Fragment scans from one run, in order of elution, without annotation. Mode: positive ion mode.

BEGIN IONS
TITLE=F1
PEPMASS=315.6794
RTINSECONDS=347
110.105 16
120.051 16
146.063 16
147.068 25
156.080 12
159.064 15
161.048 16
170.102 14
175.061 100
176.072 31
186.053 43
188.068 47
189.005 14
189.084 16
199.072 10
203.986 14
273.120 15
312.284 10
313.358 20
END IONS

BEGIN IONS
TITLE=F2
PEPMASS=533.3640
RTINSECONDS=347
68.061 6
70.063 8
79.051 7
83.091 8
95.085 16
97.067 7
107.088 9
111.083 7
112.120 7
115.075 6
121.108 12
125.099 7
129.091 12
130.129 7
135.116 23
143.110 6
153.126 94
154.137 15
163.147 63
171.138 60
172.144 6
181.159 100
182.160 21
199.169 46
283.265 11
302.158 7
390.315 7
531.361 6
END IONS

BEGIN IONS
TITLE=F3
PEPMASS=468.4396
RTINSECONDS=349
81.070 12
102.091 25
103.097 9
123.122 8
207.010 10
227.082 9
244.192 6
311.098 6
311.296 100
312.297 36
313.300 8
328.324 45
329.348 5
330.324 6
368.354 94
369.364 14
370.353 13
375.190 9
412.386 5
END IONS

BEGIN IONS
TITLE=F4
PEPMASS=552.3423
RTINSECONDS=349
85.028 21
135.120 13
153.128 44
169.045 17
171.142 14
181.159 31
187.057 13
199.169 18
203.031 17
211.128 57
231.134 21
239.159 26
255.132 14
269.107 15
273.145 12
298.205 17
305.120 25
307.196 12
317.123 13
337.212 12
340.318 21
357.190 63
358.188 13
385.222 64
391.172 23
409.293 100
410.301 15
444.267 12
END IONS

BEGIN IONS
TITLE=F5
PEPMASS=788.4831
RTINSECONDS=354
89.058 26
133.083 12
144.080 12
155.102 14
166.085 9
177.105 8
201.107 11
210.112 13
210.926 8
221.137 16
240.125 12
280.063 13
295.119 9
311.294 100
312.292 50
357.669 12
377.217 8
481.258 8
486.305 11
488.698 10
490.277 8
497.225 9
498.366 9
595.339 8
642.425 13
702.189 12
730.231 9
763.236 11
END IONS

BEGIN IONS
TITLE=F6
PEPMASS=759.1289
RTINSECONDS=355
89.062 11
97.097 9
166.085 8
177.105 9
188.098 11
189.110 9
195.117 9
217.146 8
240.151 8
243.058 10
270.189 9
283.262 14
286.183 13
293.217 9
310.278 7
311.291 100
312.295 23
313.328 8
333.177 10
389.283 7
463.238 8
477.323 9
502.276 8
563.308 7
616.441 7
701.446 8
728.407 8
744.736 8
END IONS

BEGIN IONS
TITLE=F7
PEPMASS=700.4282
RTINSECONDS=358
81.070 9
89.056 17
133.083 13
219.123 8
273.141 13
283.261 25
286.177 15
293.054 11
305.157 12
306.160 9
311.294 100
312.301 42
313.258 9
371.176 9
393.192 12
413.247 11
441.294 10
442.795 14
450.338 9
518.432 9
521.295 9
525.298 10
526.284 13
536.836 10
585.166 9
635.418 9
659.281 13
698.799 15
END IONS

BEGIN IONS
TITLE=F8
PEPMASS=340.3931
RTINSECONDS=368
177.063 6
207.052 7
212.122 5
241.233 7
253.102 9
290.973 7
338.273 5
340.397 100
END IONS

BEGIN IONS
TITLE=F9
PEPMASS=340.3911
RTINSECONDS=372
100.078 6
144.065 4
186.046 9
191.026 8
275.167 8
287.266 6
311.211 4
340.391 100
END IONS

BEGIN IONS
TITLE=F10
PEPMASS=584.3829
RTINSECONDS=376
133.090 22
154.055 12
169.047 9
188.103 11
190.128 10
239.171 13
268.191 12
277.084 10
283.261 11
286.165 20
311.294 39
313.282 9
318.698 11
328.328 12
359.201 14
368.352 40
369.346 11
372.145 10
385.217 18
386.220 14
437.319 29
438.328 25
453.548 10
552.797 11
568.447 11
582.315 20
582.834 30
584.384 100
END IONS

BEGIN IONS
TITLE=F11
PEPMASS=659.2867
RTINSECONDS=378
146.022 4
168.071 5
194.112 3
195.126 4
235.789 4
242.035 4
245.109 6
267.127 4
303.222 4
311.298 11
335.225 4
337.036 4
339.322 4
361.161 4
377.093 4
391.171 3
513.407 3
525.260 4
527.175 4
582.242 4
587.356 3
637.716 4
657.364 7
659.288 100
END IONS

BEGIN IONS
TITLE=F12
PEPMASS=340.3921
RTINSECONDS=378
85.031 6
97.097 8
107.030 10
171.117 6
240.229 8
256.199 7
340.392 100
END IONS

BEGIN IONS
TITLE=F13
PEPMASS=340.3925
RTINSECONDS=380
113.033 4
142.075 4
170.151 4
237.112 6
240.223 4
249.126 4
266.138 4
304.299 6
340.392 100
END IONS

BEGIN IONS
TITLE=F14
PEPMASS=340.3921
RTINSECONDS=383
94.075 7
175.058 6
186.051 6
214.076 6
240.215 11
262.130 5
273.141 8
287.083 5
295.218 5
313.205 9
315.147 5
331.217 5
335.202 5
340.392 100
END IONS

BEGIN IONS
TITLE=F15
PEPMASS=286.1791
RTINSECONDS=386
69.074 4
130.070 4
131.039 4
132.084 5
146.058 9
147.064 10
159.069 11
162.060 3
170.051 6
174.049 11
175.061 75
176.066 14
184.077 10
186.054 46
187.063 12
188.071 29
189.066 4
198.129 4
200.053 4
202.069 5
210.102 4
226.074 4
232.113 3
258.179 5
271.195 3
272.197 10
273.229 7
286.176 100
END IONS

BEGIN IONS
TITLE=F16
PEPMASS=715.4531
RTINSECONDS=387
144.077 26
237.220 13
251.062 19
261.129 18
271.153 14
283.261 55
287.222 21
301.282 16
302.213 20
309.178 14
311.296 69
312.301 31
313.327 14
330.017 18
339.228 17
340.320 14
343.255 22
357.271 14
376.263 18
391.284 14
412.287 19
510.292 14
542.965 21
575.490 14
615.407 18
657.193 14
701.504 18
715.453 100
END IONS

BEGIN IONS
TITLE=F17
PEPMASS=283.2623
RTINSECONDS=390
95.086 8
139.113 13
146.100 8
147.072 10
163.150 10
174.048 7
175.063 5
186.055 100
187.108 9
188.073 11
200.070 42
202.088 7
228.101 7
243.058 12
END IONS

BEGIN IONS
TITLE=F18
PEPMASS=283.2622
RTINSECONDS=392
97.104 14
102.090 21
115.075 29
132.092 19
145.054 21
147.049 21
155.078 28
156.080 25
174.056 14
175.061 34
183.076 26
186.059 100
188.080 16
196.080 21
202.096 17
226.103 14
227.096 24
239.158 21
END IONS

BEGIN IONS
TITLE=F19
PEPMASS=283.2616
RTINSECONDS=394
69.074 9
93.068 17
94.075 7
98.067 8
105.048 9
120.051 7
123.090 11
143.080 7
153.061 8
154.064 8
158.061 9
163.109 10
167.147 11
172.078 9
175.059 15
177.165 8
181.087 10
183.072 15
185.134 7
186.053 79
188.068 13
209.079 8
223.094 7
224.114 8
226.096 100
227.103 11
266.139 8
267.128 11
END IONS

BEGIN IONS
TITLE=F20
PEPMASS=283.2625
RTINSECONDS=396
81.070 25
91.040 10
95.055 8
105.066 16
106.060 17
107.051 33
111.077 9
119.089 8
120.056 18
121.072 10
129.077 8
135.089 8
146.061 17
147.080 10
149.128 9
153.076 8
153.132 8
175.063 17
178.065 9
181.158 12
183.074 34
186.054 30
188.066 21
199.097 10
226.095 100
227.095 30
228.121 8
266.122 11
END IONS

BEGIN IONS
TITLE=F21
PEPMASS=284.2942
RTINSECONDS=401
83.056 6
115.055 7
117.060 5
146.059 16
147.070 11
155.070 7
174.056 7
175.063 19
176.067 12
184.069 6
186.054 100
187.067 8
188.074 18
189.075 5
201.101 5
202.083 12
206.085 7
226.093 6
227.101 6
284.293 50
END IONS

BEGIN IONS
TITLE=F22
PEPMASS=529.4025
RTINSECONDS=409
207.120 7
232.084 9
241.094 12
263.317 7
286.704 12
301.161 7
357.187 9
381.258 11
413.272 9
477.434 8
494.420 6
494.761 12
498.938 8
526.305 9
527.459 14
529.405 100
END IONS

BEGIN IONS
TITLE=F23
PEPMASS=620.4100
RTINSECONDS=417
72.089 8
89.062 6
111.077 9
144.077 10
166.094 16
176.097 6
186.081 8
260.161 9
261.171 7
265.162 8
283.273 7
286.172 6
288.197 8
300.167 6
341.251 7
377.220 6
427.294 7
429.404 7
444.312 8
486.376 6
499.324 8
569.328 7
576.379 9
577.175 6
597.363 7
612.759 9
617.493 9
620.413 100
END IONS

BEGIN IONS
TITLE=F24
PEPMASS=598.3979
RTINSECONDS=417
186.089 8
217.108 8
235.017 5
260.157 7
284.271 8
286.177 7
288.158 6
302.180 6
313.091 10
313.193 9
314.209 7
315.215 6
329.092 7
333.175 9
350.187 5
353.859 7
417.690 12
419.216 6
420.221 6
437.246 10
516.359 10
537.619 7
545.287 5
582.409 6
592.699 10
596.283 12
598.397 100
END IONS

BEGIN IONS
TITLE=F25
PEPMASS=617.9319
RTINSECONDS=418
89.062 44
166.085 49
175.092 56
203.149 64
217.108 47
223.161 47
239.148 42
261.161 46
283.230 37
295.920 41
301.892 39
310.323 37
311.297 46
333.186 85
339.194 54
352.182 51
375.193 100
385.245 56
399.371 41
407.359 46
421.241 71
429.285 93
456.296 46
479.233 36
594.158 37
613.328 46
615.287 64
615.428 63
END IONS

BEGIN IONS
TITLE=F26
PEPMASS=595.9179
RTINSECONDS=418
134.085 53
149.128 51
166.110 51
170.185 67
204.086 61
233.144 59
235.056 45
258.141 51
267.003 45
280.907 51
282.147 43
286.187 41
288.197 53
289.182 53
310.211 69
312.302 47
372.134 59
377.217 63
379.188 43
416.324 45
441.053 61
456.241 82
457.317 41
459.077 57
483.919 92
499.153 43
525.276 100
560.393 43
END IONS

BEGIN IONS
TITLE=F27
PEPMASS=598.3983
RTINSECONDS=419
71.086 4
90.057 4
133.089 4
145.100 4
177.114 3
247.019 3
261.068 2
283.294 3
311.283 3
312.313 3
341.227 3
377.228 3
400.276 3
421.228 5
456.322 3
464.987 2
486.347 2
534.622 4
545.405 5
564.361 3
569.315 5
572.193 2
595.438 2
596.289 5
596.584 3
598.398 100
END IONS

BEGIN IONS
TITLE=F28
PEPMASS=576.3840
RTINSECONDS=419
115.075 7
116.021 7
133.090 8
144.073 8
175.092 10
214.113 11
250.184 6
265.173 8
283.262 7
286.183 5
289.214 7
303.189 5
315.294 7
323.049 8
375.152 7
377.217 5
391.159 8
413.272 5
485.336 9
513.364 8
537.303 8
538.505 7
543.576 10
552.319 9
573.428 7
574.381 6
574.849 10
576.381 100
END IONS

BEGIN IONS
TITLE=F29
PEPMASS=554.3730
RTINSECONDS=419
175.117 8
177.122 7
276.151 10
286.176 7
288.196 9
333.210 6
343.220 7
371.249 6
409.252 8
485.336 9
525.290 20
550.628 9
551.644 21
552.349 12
552.640 5
554.373 100
END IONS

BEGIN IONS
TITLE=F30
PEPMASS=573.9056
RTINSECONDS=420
166.085 60
235.055 58
245.119 60
252.144 49
255.118 36
272.088 47
284.206 49
286.176 55
348.126 35
375.240 44
416.922 64
417.208 38
421.241 49
525.275 100
560.151 45
570.350 71
571.980 55
END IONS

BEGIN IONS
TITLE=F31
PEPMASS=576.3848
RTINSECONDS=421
111.049 6
144.080 12
302.135 6
306.148 8
333.185 10
350.329 6
375.176 7
409.367 6
464.198 8
537.315 14
544.511 9
576.385 100
END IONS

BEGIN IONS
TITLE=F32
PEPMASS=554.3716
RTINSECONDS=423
89.062 4
165.068 4
177.105 7
184.103 4
188.106 4
251.092 3
255.148 8
286.186 4
298.357 3
309.189 3
313.214 3
315.158 4
371.162 3
403.226 7
425.199 3
427.292 4
513.262 4
523.274 4
550.625 4
551.330 7
551.636 10
552.277 5
552.636 5
552.812 5
554.373 100
END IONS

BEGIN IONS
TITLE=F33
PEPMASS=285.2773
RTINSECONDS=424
146.060 12
147.071 9
153.052 3
155.912 3
158.100 4
169.097 3
172.069 3
174.056 5
175.061 42
176.068 8
184.071 8
186.053 100
187.053 11
188.070 18
189.092 3
196.973 3
198.094 3
200.067 6
201.074 4
202.081 6
214.085 4
216.066 4
218.754 5
226.121 3
228.100 4
230.121 2
230.765 6
240.232 3
END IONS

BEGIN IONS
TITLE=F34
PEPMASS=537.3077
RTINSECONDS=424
85.101 7
181.114 6
187.090 5
193.127 5
260.172 5
289.192 8
294.145 5
311.290 13
316.120 6
317.232 5
325.159 7
329.079 4
392.256 5
448.363 7
516.487 6
535.379 4
537.312 100
END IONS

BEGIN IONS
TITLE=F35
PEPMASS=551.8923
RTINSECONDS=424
89.062 55
123.072 78
133.088 65
165.076 47
182.085 45
195.099 43
231.133 41
270.185 35
284.206 61
286.175 39
298.349 100
339.145 61
342.216 51
364.122 57
368.355 47
380.317 49
422.470 47
489.331 47
492.324 41
511.372 47
513.392 41
532.392 61
548.464 33
548.634 59
549.398 57
549.624 55
END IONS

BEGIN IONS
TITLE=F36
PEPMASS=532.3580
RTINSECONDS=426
105.002 58
187.152 95
221.137 79
223.123 66
235.114 66
242.144 79
245.129 53
275.199 58
298.205 50
302.180 71
319.063 82
329.104 53
329.254 55
339.276 53
376.190 87
464.282 53
474.376 71
494.762 100
525.290 71
529.368 55
529.470 74
530.401 55
END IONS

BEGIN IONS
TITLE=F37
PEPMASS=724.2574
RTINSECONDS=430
226.957 3
260.163 4
279.111 3
311.294 6
333.035 5
335.029 4
349.072 3
359.042 8
385.232 3
399.075 3
415.105 4
433.121 8
439.297 5
466.730 4
549.211 3
627.173 5
667.187 10
668.196 4
669.210 6
683.235 100
683.617 3
684.234 34
685.232 26
686.231 16
687.207 3
701.248 4
721.359 5
722.365 4
END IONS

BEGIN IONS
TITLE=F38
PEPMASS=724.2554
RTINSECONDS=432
241.188 5
263.080 6
271.101 5
285.271 5
299.030 6
305.246 4
311.298 15
335.027 7
361.052 7
379.225 5
385.094 6
399.078 11
415.105 7
417.107 5
418.107 5
433.116 8
549.211 6
611.131 12
642.393 5
667.192 13
668.184 7
669.190 7
683.235 100
684.236 28
685.235 37
686.239 17
721.370 9
722.390 11
END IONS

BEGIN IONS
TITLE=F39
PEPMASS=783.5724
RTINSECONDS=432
115.096 3
162.109 2
164.140 2
166.078 2
171.002 3
175.092 2
189.022 4
215.196 3
279.149 3
281.170 5
283.297 2
286.195 3
289.019 3
301.143 12
311.280 4
370.905 2
391.279 28
392.281 6
393.297 94
394.295 36
413.265 100
414.270 32
415.271 5
440.263 2
472.267 3
688.123 3
757.138 2
781.496 2
END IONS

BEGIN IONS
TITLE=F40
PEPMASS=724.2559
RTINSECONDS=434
89.056 2
162.970 2
174.081 2
226.946 2
260.165 5
283.261 4
304.196 3
311.291 3
333.028 6
349.047 2
359.042 14
361.034 4
392.255 2
399.072 7
405.070 2
415.105 5
417.112 7
493.156 6
495.071 3
627.166 5
629.163 3
667.196 23
669.187 5
683.230 100
684.232 30
685.228 41
686.230 9
724.263 3
END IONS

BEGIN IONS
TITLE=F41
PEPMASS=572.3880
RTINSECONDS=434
148.054 5
159.111 6
165.084 7
175.108 17
202.120 26
248.123 32
249.131 7
260.120 7
266.136 53
286.179 12
287.178 12
288.121 7
289.180 6
290.146 6
300.187 6
318.163 6
400.237 26
460.257 23
462.273 6
512.367 38
513.361 8
518.864 6
528.184 6
568.826 7
569.309 62
569.876 6
570.311 20
572.387 100
END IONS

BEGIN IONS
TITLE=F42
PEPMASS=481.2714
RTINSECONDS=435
111.042 5
135.119 7
148.125 8
159.111 8
160.037 6
176.105 17
194.120 7
212.121 6
222.113 4
240.124 8
242.183 6
256.208 14
275.113 7
368.330 6
413.257 10
437.283 5
438.337 7
439.296 8
441.318 6
442.317 7
446.488 6
464.416 5
478.296 7
478.444 9
479.313 6
479.475 8
479.705 5
481.266 100
END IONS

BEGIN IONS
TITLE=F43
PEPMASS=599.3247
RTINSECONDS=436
107.974 1
135.127 1
186.054 1
204.103 1
232.142 1
259.142 1
260.055 1
260.164 23
261.168 4
277.051 1
282.028 1
285.205 1
286.175 3
287.189 1
301.204 1
313.338 1
316.233 1
328.189 1
397.003 1
443.282 1
479.272 1
481.242 1
497.286 1
522.275 1
580.342 1
596.328 1
597.341 1
599.324 100
END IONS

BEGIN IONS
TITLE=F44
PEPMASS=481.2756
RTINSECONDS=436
94.068 73
155.061 44
179.112 44
179.180 63
182.196 69
212.121 58
223.121 58
224.036 50
240.124 69
301.282 44
314.207 60
335.235 56
385.330 40
439.295 33
446.448 46
462.317 42
465.434 56
478.255 54
479.254 100
END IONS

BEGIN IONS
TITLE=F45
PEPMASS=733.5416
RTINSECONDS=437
97.122 5
117.087 6
134.091 6
152.154 6
157.076 4
160.118 5
188.102 6
276.142 5
286.186 5
311.293 22
314.207 5
368.244 4
373.708 6
383.131 4
393.326 4
394.308 9
395.334 11
396.344 9
398.344 5
399.331 7
422.273 9
447.351 4
471.282 5
554.476 6
575.504 5
593.503 5
731.406 12
733.543 100
END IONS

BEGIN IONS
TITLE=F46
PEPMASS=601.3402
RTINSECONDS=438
133.104 1
219.150 1
234.176 1
235.045 1
258.151 1
260.161 3
261.159 3
262.170 1
263.172 1
276.140 1
286.172 1
287.187 1
288.194 2
301.083 1
311.277 1
340.097 1
412.184 1
457.353 1
502.260 1
557.483 1
559.833 1
564.412 1
568.660 1
572.573 1
588.066 1
599.158 1
599.326 28
601.340 100
END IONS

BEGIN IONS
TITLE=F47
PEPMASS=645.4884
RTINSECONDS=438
237.102 2
259.155 2
260.166 7
261.170 3
283.258 3
288.193 3
311.295 5
391.330 2
601.341 100
602.341 64
603.352 10
604.343 3
620.243 2
645.491 71
END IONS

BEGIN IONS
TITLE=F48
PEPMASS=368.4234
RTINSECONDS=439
85.095 5
107.082 6
149.119 4
175.109 3
234.215 4
324.321 3
368.423 100
END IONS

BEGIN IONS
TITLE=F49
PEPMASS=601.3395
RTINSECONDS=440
117.087 2
135.097 2
185.073 2
228.158 2
228.987 2
233.104 2
260.165 3
261.160 5
286.175 2
287.168 2
288.188 3
289.192 2
387.197 2
421.265 2
434.901 2
449.214 2
486.247 2
506.554 2
516.284 2
541.436 2
554.341 2
571.505 3
585.379 2
598.020 3
598.368 2
598.433 2
599.324 30
601.339 100
END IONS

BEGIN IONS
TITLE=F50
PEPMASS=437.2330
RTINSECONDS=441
198.964 5
204.997 5
216.132 4
256.290 4
302.135 4
321.126 4
357.343 5
434.427 4
435.209 7
435.322 3
437.232 100
END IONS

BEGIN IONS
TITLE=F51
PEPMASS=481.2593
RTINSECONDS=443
245.138 7
246.217 5
250.265 5
274.258 6
315.180 4
329.241 4
438.338 6
439.310 7
441.306 22
442.337 4
450.242 4
477.433 4
478.249 6
479.310 5
479.736 4
481.263 100
END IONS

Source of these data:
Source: Pseudomonas aeruginosa
Instrument: microTOF LC
Preparation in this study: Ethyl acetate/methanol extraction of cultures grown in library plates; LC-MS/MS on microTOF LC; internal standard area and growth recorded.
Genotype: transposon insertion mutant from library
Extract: ethyl acetate/methanol
Strain: PA14
Title: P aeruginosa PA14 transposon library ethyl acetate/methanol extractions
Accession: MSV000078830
